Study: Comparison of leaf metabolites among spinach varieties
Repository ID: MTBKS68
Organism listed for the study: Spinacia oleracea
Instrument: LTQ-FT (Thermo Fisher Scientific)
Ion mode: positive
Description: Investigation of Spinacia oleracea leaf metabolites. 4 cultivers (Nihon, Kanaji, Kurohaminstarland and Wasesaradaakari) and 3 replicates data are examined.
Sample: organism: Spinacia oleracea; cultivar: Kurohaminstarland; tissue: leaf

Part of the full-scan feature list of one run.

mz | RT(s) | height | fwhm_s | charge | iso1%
700.600 | 2891 | 1.9e4 | 38 | - | -
188.019 | 2891 | 1.4e4 | 31 | - | -
910.562 | 2891 | 1.0e4 | 19 | - | -
327.271 | 2891 | 9.7e3 | 13 | - | -
785.622 | 2891 | 8.3e3 | 34 | - | -
373.747 | 2891 | 7.6e3 | 29 | - | -
393.229 | 2893 | 3.5e4 | 57 | - | -
767.541 | 2893 | 1.9e4 | 43 | - | -
772.586 | 2893 | 1.6e4 | 62 | - | -
307.227 | 2893 | 1.4e4 | 27 | - | -
382.267 | 2893 | 1.0e4 | 12 | - | -
1361.194 | 2893 | 8.9e3 | 18 | - | -
585.479 | 2893 | 8.4e3 | 23 | - | -
766.479 | 2895 | 3.1e4 | 55 | 2 | 84
235.165 | 2895 | 1.7e4 | 36 | - | -
1084.690 | 2895 | 1.1e4 | 46 | - | -
786.493 | 2895 | 9.3e3 | 26 | - | -
765.474 | 2895 | 6.1e3 | 34 | - | -
378.020 | 2895 | 4.6e3 | 20 | - | -
1102.700 | 2897 | 3.8e4 | 96 | - | -
585.469 | 2897 | 2.5e4 | 38 | 1 | 39
817.559 | 2897 | 2.2e4 | 38 | - | -
1139.727 | 2897 | 1.3e4 | 34 | - | -
1219.780 | 2897 | 1.2e4 | 13 | - | -
834.575 | 2897 | 8.9e3 | 7 | - | -
382.260 | 2897 | 5.3e3 | 19 | - | -
617.420 | 2898 | 5.5e4 | 70 | - | -
864.585 | 2898 | 2.9e4 | 36 | 1 | 56
785.461 | 2898 | 2.7e4 | 79 | - | -
1288.176 | 2898 | 2.2e4 | 38 | 1 | 44
712.500 | 2898 | 1.1e4 | 17 | - | -
1041.783 | 2898 | 1.1e4 | 27 | - | -
628.485 | 2898 | 1.0e4 | 18 | - | -
382.267 | 2898 | 9.3e3 | 19 | - | -
292.729 | 2898 | 7.8e3 | 27 | - | -
380.026 | 2898 | 6.8e3 | 19 | - | -
769.487 | 2900 | 3.8e4 | 72 | - | -
758.488 | 2900 | 7.8e3 | 37 | - | -
292.722 | 2900 | 7.7e3 | 27 | - | -
773.591 | 2900 | 7.4e3 | 13 | - | -
1355.830 | 2900 | 6.3e3 | 21 | - | -
605.248 | 2900 | 6.2e3 | 13 | - | -
393.223 | 2900 | 4.2e3 | 19 | - | -
887.570 | 2902 | 1.5e4 | 64 | - | -
378.029 | 2902 | 1.4e4 | 42 | - | -
1140.732 | 2902 | 1.2e4 | 47 | - | -
1183.664 | 2902 | 1.1e4 | 29 | - | -
373.754 | 2902 | 1.0e4 | 15 | - | -
188.020 | 2902 | 1.0e4 | 21 | - | -
589.245 | 2902 | 8.6e3 | 32 | - | -
747.448 | 2902 | 5.6e3 | 23 | - | -
764.579 | 2902 | 5.4e3 | 22 | - | -
749.528 | 2902 | 4.0e3 | 18 | - | -
1101.641 | 2904 | 5.8e3 | 15 | - | -
742.539 | 2906 | 2.0e4 | 53 | 1 | 49
382.029 | 2906 | 1.5e4 | 87 | - | -
758.586 | 2906 | 8.1e3 | 19 | - | -
644.572 | 2906 | 4.8e3 | 17 | - | -
786.464 | 2912 | 1.2e4 | 76 | - | -
585.437 | 2914 | 1.4e4 | 8 | - | -
1485.007 | 2914 | 8.7e3 | 25 | - | -
469.321 | 2914 | 4.1e3 | 13 | - | -
810.935 | 2917 | 5.5e3 | 17 | - | -
249.181 | 2919 | 1.2e4 | 74 | - | -
394.341 | 2919 | 5.9e3 | 15 | - | -
743.543 | 2921 | 5.2e3 | 8 | - | -
1066.236 | 2923 | 2.4e4 | 15 | 3 | 123
394.328 | 2927 | 6.5e3 | 34 | - | -
718.529 | 2927 | 5.9e3 | 13 | - | -
236.184 | 2929 | 3.7e4 | 10 | - | -
266.232 | 2929 | 1.5e4 | 44 | - | -
608.268 | 2929 | 1.0e4 | 40 | - | -
379.038 | 2931 | 3.3e4 | 15 | - | -
698.556 | 2931 | 1.1e4 | 25 | - | -
810.378 | 2931 | 8.1e3 | 40 | - | -
304.641 | 2931 | 7.0e3 | 39 | - | -
810.379 | 2935 | 9.3e3 | 112 | 1 | 48
249.206 | 2935 | 7.2e3 | 11 | - | -
236.184 | 2937 | 3.8e4 | 26 | - | -
662.439 | 2937 | 8.6e3 | 15 | - | -
327.271 | 2937 | 7.2e3 | 43 | - | -
551.852 | 2937 | 5.4e3 | 11 | - | -
607.265 | 2938 | 2.4e4 | 194 | - | -
738.479 | 2938 | 2.0e4 | 61 | - | -
764.514 | 2938 | 7.0e3 | 17 | - | -
380.041 | 2938 | 5.5e3 | 31 | - | -
786.557 | 2938 | 3.8e3 | 22 | - | -
610.303 | 2938 | 3.4e3 | 21 | - | -
768.562 | 2940 | 1.7e4 | 48 | - | -
739.526 | 2940 | 6.9e3 | 41 | - | -
369.255 | 2940 | 6.1e3 | 34 | - | -
738.534 | 2940 | 5.4e3 | 37 | - | -
1214.780 | 2942 | 1.5e4 | 158 | - | -
381.035 | 2942 | 1.4e4 | 11 | - | -
235.165 | 2942 | 1.3e4 | 17 | - | -
810.399 | 2944 | 1.3e4 | 35 | - | -
394.332 | 2944 | 9.4e3 | 14 | - | -
810.880 | 2944 | 8.8e3 | 95 | - | -
345.282 | 2944 | 8.0e3 | 11 | - | -
1139.590 | 2944 | 4.9e3 | 65 | - | -
369.248 | 2944 | 4.5e3 | 17 | - | -
304.637 | 2946 | 4.1e3 | 20 | - | -
409.274 | 2948 | 1.1e4 | 13 | - | -
796.520 | 2948 | 1.0e4 | 7 | - | -
739.482 | 2948 | 9.4e3 | 45 | - | -
379.038 | 2949 | 3.5e4 | 48 | - | -
266.232 | 2949 | 1.6e4 | 22 | - | -
394.338 | 2949 | 6.8e3 | 24 | - | -
609.264 | 2951 | 1.7e4 | 31 | - | -
589.482 | 2951 | 5.7e3 | 9 | - | -
810.433 | 2951 | 5.6e3 | 13 | - | -
784.617 | 2951 | 5.3e3 | 9 | - | -
540.599 | 2951 | 5.1e3 | 48 | - | -
540.620 | 2951 | 4.3e3 | 22 | - | -
235.182 | 2955 | 1.6e4 | 22 | - | -
189.018 | 2955 | 5.9e3 | 20 | - | -
1119.664 | 2958 | 4.7e3 | 33 | - | -
143.118 | 2958 | 3.4e3 | 9 | - | -
236.184 | 2960 | 3.5e4 | 29 | - | -
617.420 | 2960 | 2.7e4 | 33 | 1 | 43
770.579 | 2960 | 1.0e4 | 39 | - | -
769.565 | 2960 | 8.5e3 | 42 | - | -
1202.773 | 2960 | 3.8e3 | 11 | - | -
235.165 | 2962 | 1.5e4 | 20 | - | -
1102.730 | 2962 | 8.3e3 | 18 | - | -
469.323 | 2962 | 7.0e3 | 49 | - | -
599.409 | 2964 | 3.2e4 | 39 | 1 | 38
772.585 | 2964 | 7.5e3 | 66 | - | -
610.304 | 2964 | 4.3e3 | 24 | - | -
235.177 | 2966 | 1.4e4 | 54 | - | -
740.524 | 2966 | 7.8e3 | 22 | - | -
583.414 | 2966 | 6.1e3 | 13 | - | -
1126.687 | 2968 | 7.3e3 | 13 | - | -
377.035 | 2968 | 4.6e3 | 26 | - | -
551.351 | 2969 | 1.0e4 | 22 | - | -
553.595 | 2971 | 9.9e3 | 51 | - | -
117.590 | 2971 | 4.9e3 | 24 | - | -
304.645 | 2971 | 4.3e3 | 31 | - | -
1083.686 | 2973 | 1.9e4 | 208 | - | -
1201.770 | 2973 | 1.7e4 | 9 | - | -
1218.774 | 2973 | 1.6e4 | 71 | - | -
249.181 | 2973 | 1.5e4 | 24 | - | -
188.020 | 2973 | 5.4e3 | 15 | - | -
470.357 | 2975 | 7.2e3 | 44 | - | -
1254.534 | 2975 | 5.6e3 | 35 | - | -
615.404 | 2977 | 5.2e4 | 30 | - | -
609.263 | 2977 | 1.6e4 | 33 | - | -
570.325 | 2977 | 7.7e3 | 91 | 2 | 82
1142.657 | 2977 | 5.6e3 | 18 | - | -
633.414 | 2979 | 1.9e4 | 30 | - | -
811.918 | 2979 | 1.5e4 | 91 | - | -
382.029 | 2979 | 1.1e4 | 78 | - | -
378.046 | 2979 | 4.1e3 | 37 | - | -
1123.711 | 2981 | 5.6e3 | 19 | - | -
616.407 | 2982 | 2.9e4 | 26 | - | -
266.232 | 2982 | 1.6e4 | 57 | - | -
718.597 | 2982 | 4.9e3 | 11 | - | -
1060.679 | 2982 | 4.8e3 | 9 | - | -
728.522 | 2984 | 1.0e4 | 59 | - | -
634.418 | 2984 | 9.2e3 | 22 | - | -
1119.661 | 2984 | 3.9e3 | 15 | - | -
1255.531 | 2986 | 5.1e3 | 18 | - | -
280.248 | 2986 | 5.1e3 | 13 | - | -
1140.593 | 2986 | 4.2e3 | 24 | - | -
1114.727 | 2988 | 8.8e3 | 37 | - | -
188.019 | 2988 | 8.0e3 | 33 | - | -
1126.686 | 2988 | 5.5e3 | 20 | - | -
1102.729 | 2988 | 5.0e3 | 15 | - | -
1124.623 | 2988 | 4.5e3 | 19 | - | -
583.414 | 2990 | 2.2e4 | 16 | 1 | 44
1215.783 | 2990 | 1.1e4 | 128 | - | -
336.326 | 2992 | 8.6e3 | 26 | - | -
779.567 | 2992 | 6.3e3 | 16 | - | -
377.041 | 2993 | 5.4e4 | 75 | - | -
553.261 | 2993 | 1.0e4 | 75 | - | -
796.522 | 2993 | 5.7e3 | 25 | - | -
754.538 | 2997 | 7.3e3 | 16 | - | -
1100.712 | 2999 | 2.0e4 | 140 | - | -
235.165 | 2999 | 1.9e4 | 14 | - | -
249.181 | 2999 | 1.2e4 | 35 | - | -
1232.791 | 2999 | 7.3e3 | 29 | - | -
379.277 | 2999 | 7.1e3 | 72 | - | -
526.431 | 2999 | 5.6e3 | 11 | - | -
117.590 | 2999 | 4.7e3 | 18 | - | -
377.036 | 2999 | 4.6e3 | 16 | - | -
490.425 | 3000 | 3.0e4 | 46 | 1 | 30
796.594 | 3000 | 2.8e4 | 44 | 1 | 66
1121.641 | 3000 | 1.1e4 | 97 | 1 | 55
1106.670 | 3002 | 8.7e3 | 65 | - | -
1367.845 | 3002 | 7.7e3 | 55 | - | -
817.523 | 3002 | 7.2e3 | 27 | - | -
1118.656 | 3002 | 5.7e3 | 51 | - | -
304.645 | 3002 | 4.9e3 | 9 | - | -
1098.699 | 3004 | 8.7e3 | 36 | 1 | 76
391.284 | 3006 | 1.3e4 | 24 | - | -
1253.530 | 3006 | 8.9e3 | 114 | - | -
759.556 | 3006 | 7.5e3 | 18 | - | -
189.018 | 3006 | 5.9e3 | 11 | - | -
1140.589 | 3008 | 4.6e3 | 16 | - | -
618.421 | 3010 | 6.0e3 | 11 | - | -
738.478 | 3010 | 4.3e3 | 16 | - | -
726.331 | 3010 | 3.8e3 | 20 | - | -
645.588 | 3010 | 3.7e3 | 9 | - | -
1133.741 | 3012 | 9.2e3 | 51 | - | -
718.598 | 3012 | 8.3e3 | 15 | - | -
779.567 | 3012 | 7.1e3 | 25 | - | -
798.600 | 3012 | 6.7e3 | 27 | - | -
611.270 | 3012 | 4.2e3 | 27 | - | -
619.436 | 3013 | 5.0e4 | 13 | 1 | 46
601.425 | 3013 | 1.5e4 | 11 | - | -
618.429 | 3013 | 1.2e4 | 9 | - | -
585.451 | 3013 | 9.5e3 | 36 | - | -
801.549 | 3013 | 7.2e3 | 26 | - | -
732.562 | 3013 | 6.2e3 | 18 | - | -
381.035 | 3015 | 1.8e4 | 78 | - | -
970.610 | 3015 | 1.7e4 | 18 | - | -
1142.653 | 3015 | 7.5e3 | 31 | - | -
614.484 | 3015 | 5.4e3 | 7 | - | -
811.382 | 3015 | 4.4e3 | 13 | - | -
482.405 | 3015 | 4.1e3 | 9 | - | -
236.184 | 3017 | 4.3e4 | 51 | - | -
609.264 | 3017 | 1.8e4 | 36 | - | -
761.578 | 3017 | 7.8e3 | 27 | - | -
1126.687 | 3017 | 6.2e3 | 26 | - | -
379.293 | 3017 | 4.0e3 | 9 | - | -
235.182 | 3019 | 1.9e4 | 6 | - | -
617.513 | 3019 | 1.4e4 | 46 | 1 | 49
608.267 | 3019 | 1.1e4 | 90 | - | -
1220.779 | 3019 | 5.1e3 | 13 | - | -
379.288 | 3021 | 9.7e3 | 24 | - | -
768.562 | 3022 | 5.5e3 | 33 | - | -
189.017 | 3026 | 6.5e3 | 31 | - | -
1119.665 | 3028 | 4.4e3 | 14 | - | -
615.498 | 3030 | 4.6e4 | 33 | 1 | 47
726.359 | 3030 | 3.7e4 | 165 | 1 | 45
235.165 | 3030 | 2.4e4 | 42 | - | -
352.244 | 3030 | 1.6e4 | 40 | - | -
778.555 | 3030 | 1.1e4 | 27 | - | -
189.018 | 3030 | 8.2e3 | 22 | - | -
778.538 | 3030 | 6.8e3 | 26 | - | -
304.637 | 3030 | 5.8e3 | 29 | - | -
1219.777 | 3031 | 1.2e4 | 100 | - | -
379.279 | 3031 | 6.8e3 | 57 | - | -
726.478 | 3033 | 2.9e4 | 14 | - | -
799.534 | 3033 | 2.2e4 | 36 | - | -
808.594 | 3033 | 1.7e4 | 31 | 1 | 67
408.252 | 3033 | 9.3e3 | 25 | - | -
1254.532 | 3033 | 8.6e3 | 25 | - | -
610.268 | 3033 | 8.3e3 | 33 | - | -
304.646 | 3033 | 6.9e3 | 20 | - | -
656.525 | 3033 | 6.5e3 | 24 | - | -
1199.191 | 3033 | 5.7e3 | 15 | - | -
760.591 | 3033 | 5.5e3 | 65 | - | -
796.525 | 3033 | 5.3e3 | 27 | - | -
1101.632 | 3033 | 3.8e3 | 16 | - | -
815.508 | 3035 | 2.7e4 | 40 | 1 | 55
777.552 | 3035 | 2.2e4 | 31 | - | -
379.286 | 3035 | 1.4e4 | 59 | - | -
794.542 | 3035 | 1.1e4 | 24 | 1 | 54
223.455 | 3035 | 9.2e3 | 16 | - | -
747.408 | 3035 | 8.1e3 | 11 | - | -
377.033 | 3035 | 5.3e3 | 22 | - | -
702.506 | 3037 | 1.0e4 | 74 | - | -
1385.825 | 3037 | 8.0e3 | 31 | - | -
1139.589 | 3037 | 6.7e3 | 51 | - | -
540.620 | 3037 | 6.1e3 | 16 | - | -
1232.790 | 3037 | 4.9e3 | 29 | - | -
785.553 | 3037 | 4.5e3 | 38 | - | -
616.408 | 3039 | 1.8e4 | 25 | - | -
408.754 | 3039 | 6.5e3 | 20 | - | -
800.536 | 3041 | 1.2e4 | 27 | - | -
758.598 | 3041 | 1.1e4 | 56 | - | -
759.590 | 3041 | 1.1e4 | 84 | - | -
249.206 | 3041 | 4.4e3 | 20 | - | -
610.304 | 3041 | 3.5e3 | 31 | - | -
887.569 | 3042 | 1.7e4 | 91 | 1 | 62
761.578 | 3042 | 8.5e3 | 18 | - | -
1071.859 | 3042 | 5.3e3 | 7 | - | -
394.343 | 3044 | 7.9e3 | 13 | - | -
526.431 | 3044 | 7.6e3 | 11 | - | -
730.044 | 3044 | 6.7e3 | 11 | - | -
738.478 | 3044 | 5.3e3 | 9 | - | -
758.585 | 3046 | 2.5e4 | 93 | - | -
609.264 | 3046 | 2.2e4 | 61 | 1 | 37
612.288 | 3046 | 6.9e3 | 9 | - | -
1123.712 | 3046 | 6.9e3 | 47 | - | -
189.019 | 3048 | 3.6e3 | 17 | - | -
188.019 | 3050 | 1.2e4 | 62 | - | -
117.590 | 3050 | 5.2e3 | 9 | - | -
635.430 | 3052 | 1.3e4 | 11 | - | -
1070.853 | 3052 | 7.8e3 | 18 | - | -
620.424 | 3052 | 5.8e3 | 17 | - | -
617.420 | 3053 | 4.9e4 | 13 | 1 | 18
618.429 | 3053 | 4.2e4 | 13 | - | -
601.425 | 3053 | 4.0e4 | 11 | 1 | 42
599.409 | 3053 | 2.2e4 | 19 | 1 | 39
583.414 | 3053 | 1.2e4 | 17 | - | -
619.446 | 3053 | 8.2e3 | 13 | - | -
189.018 | 3055 | 8.1e3 | 41 | - | -
117.590 | 3055 | 5.7e3 | 21 | - | -
553.596 | 3057 | 1.0e4 | 33 | - | -
1366.841 | 3057 | 9.9e3 | 39 | 1 | 84
810.399 | 3057 | 7.1e3 | 19 | - | -
1102.728 | 3059 | 6.6e3 | 21 | - | -
379.292 | 3059 | 4.9e3 | 40 | - | -
760.576 | 3061 | 4.8e4 | 96 | 1 | 20
758.538 | 3061 | 3.7e4 | 102 | 1 | 56
249.181 | 3061 | 1.3e4 | 56 | - | -
379.788 | 3061 | 9.0e3 | 25 | - | -
236.180 | 3061 | 5.5e3 | 12 | - | -
377.033 | 3061 | 5.0e3 | 14 | - | -
188.019 | 3062 | 1.1e4 | 33 | - | -
1103.702 | 3062 | 9.1e3 | 21 | - | -
380.023 | 3064 | 6.9e3 | 37 | - | -
304.644 | 3064 | 5.9e3 | 12 | - | -
188.017 | 3064 | 5.7e3 | 118 | - | -
1200.764 | 3069 | 2.1e4 | 167 | - | -
1122.646 | 3069 | 7.0e3 | 25 | - | -
951.567 | 3069 | 6.6e3 | 6 | - | -
600.410 | 3070 | 7.1e3 | 11 | - | -
968.595 | 3072 | 1.4e4 | 19 | - | -
617.420 | 3073 | 5.0e4 | 20 | 1 | 55
1141.658 | 3073 | 2.1e4 | 129 | - | -
633.415 | 3073 | 1.1e4 | 39 | - | -
609.308 | 3073 | 1.1e4 | 17 | - | -
607.251 | 3073 | 1.1e4 | 18 | - | -
602.428 | 3075 | 1.3e4 | 20 | - | -
1105.667 | 3075 | 1.2e4 | 40 | - | -
1495.684 | 3075 | 1.2e4 | 123 | - | -
336.326 | 3075 | 1.1e4 | 14 | - | -
352.244 | 3075 | 1.0e4 | 12 | - | -
1217.572 | 3076 | 1.9e4 | 24 | - | -
618.421 | 3076 | 1.2e4 | 18 | - | -
394.328 | 3076 | 1.1e4 | 17 | - | -
303.636 | 3076 | 5.6e3 | 24 | - | -
266.232 | 3078 | 1.7e4 | 11 | - | -
781.557 | 3078 | 5.2e3 | 8 | - | -
1216.610 | 3078 | 4.8e3 | 17 | - | -
202.432 | 3079 | 1.2e4 | 20 | - | -
1133.741 | 3079 | 1.1e4 | 43 | - | -
623.287 | 3079 | 1.1e4 | 11 | - | -
236.184 | 3081 | 5.3e4 | 14 | - | -
1213.577 | 3081 | 4.6e4 | 18 | 1 | 82
303.649 | 3081 | 2.6e4 | 29 | 2 | 40
841.465 | 3081 | 1.5e4 | 18 | - | -
202.431 | 3081 | 1.1e4 | 20 | - | -
702.508 | 3081 | 7.7e3 | 17 | - | -
378.046 | 3081 | 7.3e3 | 96 | - | -
380.040 | 3081 | 4.9e3 | 12 | - | -
303.640 | 3082 | 2.8e4 | 21 | 2 | 51
303.651 | 3082 | 2.7e4 | 24 | 2 | 38
303.642 | 3082 | 2.7e4 | 21 | 2 | 53
1140.656 | 3084 | 4.3e4 | 248 | - | -
376.042 | 3084 | 2.8e4 | 21 | - | -
780.526 | 3084 | 2.0e4 | 18 | 1 | 29
607.255 | 3084 | 1.6e4 | 21 | - | -
188.019 | 3084 | 1.2e4 | 9 | - | -
630.277 | 3084 | 1.2e4 | 20 | - | -
304.141 | 3084 | 9.1e3 | 26 | - | -
266.233 | 3085 | 1.4e4 | 14 | - | -
202.433 | 3085 | 1.3e4 | 14 | - | -
304.149 | 3087 | 2.9e4 | 17 | - | -
655.276 | 3087 | 1.0e4 | 29 | - | -
394.337 | 3087 | 9.7e3 | 18 | - | -
759.601 | 3087 | 6.1e3 | 12 | - | -
645.224 | 3087 | 4.3e3 | 12 | - | -
645.247 | 3088 | 3.5e4 | 29 | - | -
629.273 | 3088 | 2.9e4 | 29 | - | -
740.522 | 3090 | 1.8e4 | 76 | - | -
607.333 | 3090 | 6.0e3 | 9 | - | -
189.018 | 3091 | 7.8e3 | 6 | - | -
1139.588 | 3091 | 6.1e3 | 26 | - | -
402.811 | 3093 | 1.3e4 | 45 | - | -
646.250 | 3093 | 1.1e4 | 27 | - | -
382.029 | 3094 | 1.9e4 | 69 | - | -
188.020 | 3094 | 1.2e4 | 8 | - | -
741.526 | 3094 | 1.1e4 | 40 | - | -
379.286 | 3094 | 9.4e3 | 14 | - | -
189.017 | 3094 | 8.4e3 | 9 | - | -
117.590 | 3094 | 5.9e3 | 20 | - | -
235.165 | 3096 | 1.5e4 | 9 | - | -
667.607 | 3096 | 1.3e4 | 42 | - | -
249.181 | 3096 | 1.3e4 | 34 | - | -
778.547 | 3096 | 1.2e4 | 14 | - | -
643.587 | 3097 | 4.0e4 | 186 | - | -
885.553 | 3097 | 9.1e3 | 26 | - | -
608.259 | 3097 | 5.3e3 | 13 | - | -
1287.170 | 3099 | 1.5e4 | 74 | - | -
683.576 | 3099 | 1.2e4 | 32 | - | -
376.032 | 3101 | 5.2e4 | 19 | - | -
235.177 | 3101 | 2.7e4 | 16 | - | -
380.028 | 3101 | 1.8e4 | 7 | - | -
1126.688 | 3101 | 1.3e4 | 22 | - | -
188.019 | 3101 | 1.3e4 | 8 | - | -
956.631 | 3101 | 1.1e4 | 26 | - | -
810.399 | 3101 | 9.5e3 | 20 | - | -
601.425 | 3101 | 6.3e3 | 10 | - | -
378.030 | 3102 | 3.6e4 | 19 | - | -
983.851 | 3102 | 6.6e3 | 11 | - | -
235.165 | 3104 | 1.2e4 | 23 | - | -
